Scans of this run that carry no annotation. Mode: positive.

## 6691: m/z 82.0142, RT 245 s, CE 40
71.0295,100
62.0243,54
82.0141,15
55.0548,11

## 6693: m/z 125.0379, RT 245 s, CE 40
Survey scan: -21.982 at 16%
84.9602,100
102.0220,32
107.0796,18
84.0113,17
106.0730,15
108.0443,12
120.0329,6
108.0859,6
98.1002,6

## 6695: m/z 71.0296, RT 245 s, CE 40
71.0296,100
55.0549,38
62.0244,29
57.0579,6
62.5249,5
63.0228,5
53.0027,5
64.8971,3
56.0495,3

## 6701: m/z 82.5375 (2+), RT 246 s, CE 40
71.0296,100
62.0243,50
71.5302,19
72.0282,13
100.0245,12
55.0548,12
62.5250,8
63.0229,6
80.0348,3

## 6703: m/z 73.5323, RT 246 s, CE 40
71.0296,100
62.0243,45
71.5302,16
72.0282,12
55.0547,10
62.5252,7
63.0226,5
61.0110,5
56.0500,3

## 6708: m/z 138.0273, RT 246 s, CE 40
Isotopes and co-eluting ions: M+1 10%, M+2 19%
69.0336,100
115.0104,72
111.0370,58
120.0381,32
69.0702,31
93.0692,30

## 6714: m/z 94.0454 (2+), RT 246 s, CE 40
71.0295,100
62.0243,47
71.5301,19
72.0282,14
62.5250,8
100.0245,8
82.0142,7
63.0229,6
80.0348,4

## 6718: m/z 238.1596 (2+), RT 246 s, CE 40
238.1597,100
229.1543,29
229.6556,14
220.1490,12
206.6437,8
96.0808,8
215.6490,6
220.6499,5
230.1546,4
172.6113,4

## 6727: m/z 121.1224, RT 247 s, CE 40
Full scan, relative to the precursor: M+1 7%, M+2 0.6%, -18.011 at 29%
104.0573,100
93.0696,91
79.0538,64
91.0540,59
65.0387,47
107.0724,45

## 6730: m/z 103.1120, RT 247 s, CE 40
71.0295,100
100.0244,33
62.0244,33
82.0141,29
80.0350,6
58.0658,5
60.0814,4
61.0848,4
95.0494,3
84.9599,3

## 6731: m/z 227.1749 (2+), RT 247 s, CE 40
227.1750,100
114.0914,45
96.0810,27
209.1646,19
100.1122,7
69.0705,7
113.1075,6
79.0546,4
322.2477,4
340.2584,2

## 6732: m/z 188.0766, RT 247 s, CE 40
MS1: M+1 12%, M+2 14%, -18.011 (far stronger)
86.9930,100
105.0034,78
68.9826,58
147.0501,43
128.0190,14
146.0602,12
165.0607,7
123.0140,7
110.0093,5
118.0652,4

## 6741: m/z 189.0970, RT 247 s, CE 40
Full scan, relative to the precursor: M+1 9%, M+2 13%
86.9930,100
105.0034,80
68.9826,56
147.0498,35
87.9940,12
106.0042,8
148.0510,8
69.9832,6
165.0608,5
123.0140,5

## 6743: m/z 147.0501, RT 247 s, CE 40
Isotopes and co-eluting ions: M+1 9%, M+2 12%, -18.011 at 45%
105.0036,100
86.9928,88
68.9827,75
119.0844,42

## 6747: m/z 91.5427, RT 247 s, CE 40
73.0474,100
82.0141,42
65.0390,36
71.0292,31
56.9655,13
80.0372,12
72.9374,7
71.0217,7

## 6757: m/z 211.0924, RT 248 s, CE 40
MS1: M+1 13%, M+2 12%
128.0183,100
147.0494,73
86.9932,68
68.9824,51
105.0034,45
110.0088,42
91.0544,25
82.0137,19
170.0684,17
129.0210,17

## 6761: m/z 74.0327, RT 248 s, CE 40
71.0295,100
62.0243,38
71.5301,18
72.0282,12
62.5250,6
63.0231,5

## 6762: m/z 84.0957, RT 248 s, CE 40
72.0282,100
63.0230,44
56.0581,5
53.0027,4
56.0501,4
81.0334,3

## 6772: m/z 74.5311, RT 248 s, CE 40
71.5302,100
72.0284,89
62.5251,37
63.0230,32
56.0500,19
57.0341,15
71.0294,10
58.0295,6
62.0242,6

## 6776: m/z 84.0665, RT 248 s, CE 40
72.0282,100
63.0230,41
56.0583,5
53.0029,4
56.0502,4
81.0333,3

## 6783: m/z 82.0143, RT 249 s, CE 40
71.0295,100
62.0243,58
82.0141,16
55.0548,10

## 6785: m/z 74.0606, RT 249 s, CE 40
71.0295,100
74.0605,79
62.0243,40
71.5302,16
72.0283,14
62.5249,6
63.0230,6

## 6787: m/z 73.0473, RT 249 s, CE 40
71.0296,100
62.0243,38
73.0472,22
71.5301,12
55.0548,11
62.5247,4
61.0108,4

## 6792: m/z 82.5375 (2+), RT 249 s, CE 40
71.0295,100
62.0243,52
71.5301,19
72.0282,15
100.0245,13
55.0548,13
62.5250,10
63.0229,6

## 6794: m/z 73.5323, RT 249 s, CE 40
71.0295,100
62.0243,37
71.5302,15
72.0282,12
55.0549,10
62.5250,6
56.0500,5
61.0110,4
63.0235,4

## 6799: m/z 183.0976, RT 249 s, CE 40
105.0335,100
113.9636,28
141.9579,8
100.0245,8
82.0143,8
106.0369,7
97.9684,7
56.9429,6
95.0489,6
117.0391,5

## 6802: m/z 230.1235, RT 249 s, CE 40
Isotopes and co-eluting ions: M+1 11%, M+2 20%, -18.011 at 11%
86.9935,100
147.0502,93
105.0037,63
128.0194,52
68.9827,51
170.0660,30
190.9889,21
165.0567,19
188.1042,18
53.0596,16

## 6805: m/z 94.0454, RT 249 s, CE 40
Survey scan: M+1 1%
71.0295,100
62.0243,48
72.0282,14
82.0142,8
63.0229,6

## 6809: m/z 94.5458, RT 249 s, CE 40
71.0296,100
62.0243,55
72.0282,18
82.0142,10
63.0229,9
80.0348,4

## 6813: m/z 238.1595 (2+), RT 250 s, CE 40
238.1598,100
229.1550,36
229.6556,13
220.1495,13
206.6441,9
230.1542,7
192.9850,6
89.0602,5
220.6498,5
69.0703,5

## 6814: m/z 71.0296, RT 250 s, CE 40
71.0295,100
55.0547,51
62.0244,32
57.0577,12
53.0025,6
62.5251,5
50.5167,4
58.8380,3

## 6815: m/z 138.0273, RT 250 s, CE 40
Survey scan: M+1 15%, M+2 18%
69.0338,100
115.0117,88
111.0383,47
97.0010,44
65.0115,43
120.0408,42
103.0548,32
81.0048,26

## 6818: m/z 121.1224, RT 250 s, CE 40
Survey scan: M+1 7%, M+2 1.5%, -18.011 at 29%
93.0701,100
104.0579,100
105.0702,73
107.0284,58
107.0727,49
91.0539,46
79.0546,45
65.0398,44

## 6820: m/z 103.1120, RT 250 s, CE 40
71.0295,100
62.0243,34
100.0245,32
82.0142,29
80.0358,6
60.0814,6
58.0659,5
101.0248,4
83.0153,4
61.0850,4

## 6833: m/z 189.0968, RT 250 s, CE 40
86.9930,100
105.0034,76
68.9826,56
147.0497,36
87.9938,13
106.0043,9
69.9834,7
165.0602,7
148.0512,6
123.0136,5

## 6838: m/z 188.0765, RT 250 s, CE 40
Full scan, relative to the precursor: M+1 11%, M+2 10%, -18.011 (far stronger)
86.9930,100
105.0034,78
68.9826,57
147.0502,41
128.0191,13
146.0603,10
118.0653,6
165.0627,6
110.0086,5
129.0399,5

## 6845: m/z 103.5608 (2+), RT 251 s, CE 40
71.0295,100
62.0243,44
100.0247,31
82.0142,28
71.5302,20
72.0285,10
60.0814,8
58.0657,6
83.0150,6
82.5372,6

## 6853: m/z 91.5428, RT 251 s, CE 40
73.0472,100
82.0140,51
65.0388,30
71.0299,25
62.0246,11
56.9654,11
72.9382,9
72.0280,7
80.0365,6

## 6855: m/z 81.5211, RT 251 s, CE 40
71.0295,100
62.0243,55
79.0546,8

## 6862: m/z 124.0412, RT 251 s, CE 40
102.0224,100
101.0253,98
124.0390,84
106.0738,70
84.0115,60
83.0153,58
107.0799,55
100.0245,29
105.0671,21
119.0182,15

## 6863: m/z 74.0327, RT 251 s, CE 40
71.0295,100
62.0243,37
71.5302,20
72.0282,15
62.5249,7
63.0230,7
56.0500,4

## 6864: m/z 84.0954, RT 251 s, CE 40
72.0282,100
63.0229,40
56.0500,4
81.0334,3

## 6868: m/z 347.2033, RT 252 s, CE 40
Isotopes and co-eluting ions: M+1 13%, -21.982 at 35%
347.2027,100
235.0082,3
320.2336,3
136.0609,2
253.0143,2
303.0205,2
52.0801,1
66.0072,1

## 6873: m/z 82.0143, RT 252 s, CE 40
71.0295,100
62.0243,57
82.0141,15
55.0548,10
80.0348,3

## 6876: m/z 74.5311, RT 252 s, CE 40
72.0282,100
71.5302,96
63.0231,33
62.5250,30
57.0341,23
56.0502,23
71.0296,10
58.0293,7
56.9653,7

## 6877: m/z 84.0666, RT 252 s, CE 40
72.0282,100
63.0230,38
81.0333,4
56.0500,4
53.0027,4
56.0581,3

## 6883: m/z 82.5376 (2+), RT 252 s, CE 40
71.0295,100
62.0243,53
71.5302,18
55.0548,14
72.0282,14
100.0245,13
62.5250,9
63.0229,6
80.0348,3

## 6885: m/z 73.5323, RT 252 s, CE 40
71.0296,100
62.0243,41
71.5303,18
72.0284,12
55.0548,11
62.5246,7
61.0112,5
56.0501,4
63.0233,3

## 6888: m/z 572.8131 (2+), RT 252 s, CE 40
788.4481,100
240.0975,86
258.1069,71
183.0765,69
357.1769,64
129.1022,56
717.4128,45
618.3411,40
114.0553,35
428.2147,34

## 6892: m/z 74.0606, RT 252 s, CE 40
71.0295,100
74.0605,100
62.0244,42
71.5301,21
72.0283,14
62.5249,8
63.0230,6
56.0501,4

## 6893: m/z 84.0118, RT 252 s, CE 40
72.0283,100
63.0230,43
84.0116,10
56.0582,5
53.0029,5
56.0501,4
81.0338,3

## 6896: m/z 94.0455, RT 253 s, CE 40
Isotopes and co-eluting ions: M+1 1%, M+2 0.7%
71.0296,100
62.0243,48
72.0282,14
82.0141,8
63.0230,6
80.0349,4

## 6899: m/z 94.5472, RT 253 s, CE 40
71.0295,100
62.0243,53
72.0282,19
63.0230,10
82.0141,9
80.0350,3

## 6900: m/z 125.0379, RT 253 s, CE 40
84.9601,100
102.0218,34
106.0733,21
84.0116,21
107.0798,15
108.0438,11
105.0644,7
108.0845,7
50.9691,6
55.0545,6

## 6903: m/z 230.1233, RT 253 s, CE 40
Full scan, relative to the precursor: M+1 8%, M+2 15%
147.0501,100
86.9933,90
105.0039,61
68.9828,60
128.0200,46
110.0096,31
190.9884,29
84.9604,22
170.0665,18
148.0531,18

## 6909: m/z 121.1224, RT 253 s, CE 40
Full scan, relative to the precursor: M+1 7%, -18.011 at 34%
93.0703,100
104.0580,96
107.0738,53
105.0713,50
65.0388,43

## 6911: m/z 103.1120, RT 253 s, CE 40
71.0296,100
62.0243,35
100.0247,32
82.0142,25
80.0355,6
60.0813,5
58.0655,5
61.0848,4
101.0254,4
83.0152,4

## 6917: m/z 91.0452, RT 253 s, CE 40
73.0473,100
56.9653,51
82.0143,43
65.0394,25
71.0293,24
72.9376,14
80.0375,11
62.0243,11
79.0187,9
74.0470,8

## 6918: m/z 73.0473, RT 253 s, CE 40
71.0295,100
62.0243,42
73.0472,21
71.5302,15
55.0548,12
61.0107,5
62.5247,4

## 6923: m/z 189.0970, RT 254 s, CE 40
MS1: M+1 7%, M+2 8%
86.9930,100
105.0034,79
68.9826,51
147.0498,33
87.9939,13
106.0044,10
69.9834,7
148.0509,6
165.0608,6
123.0135,6

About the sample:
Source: Homo sapiens
MS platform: Thermo Orbitrap Exploris 120
Sample: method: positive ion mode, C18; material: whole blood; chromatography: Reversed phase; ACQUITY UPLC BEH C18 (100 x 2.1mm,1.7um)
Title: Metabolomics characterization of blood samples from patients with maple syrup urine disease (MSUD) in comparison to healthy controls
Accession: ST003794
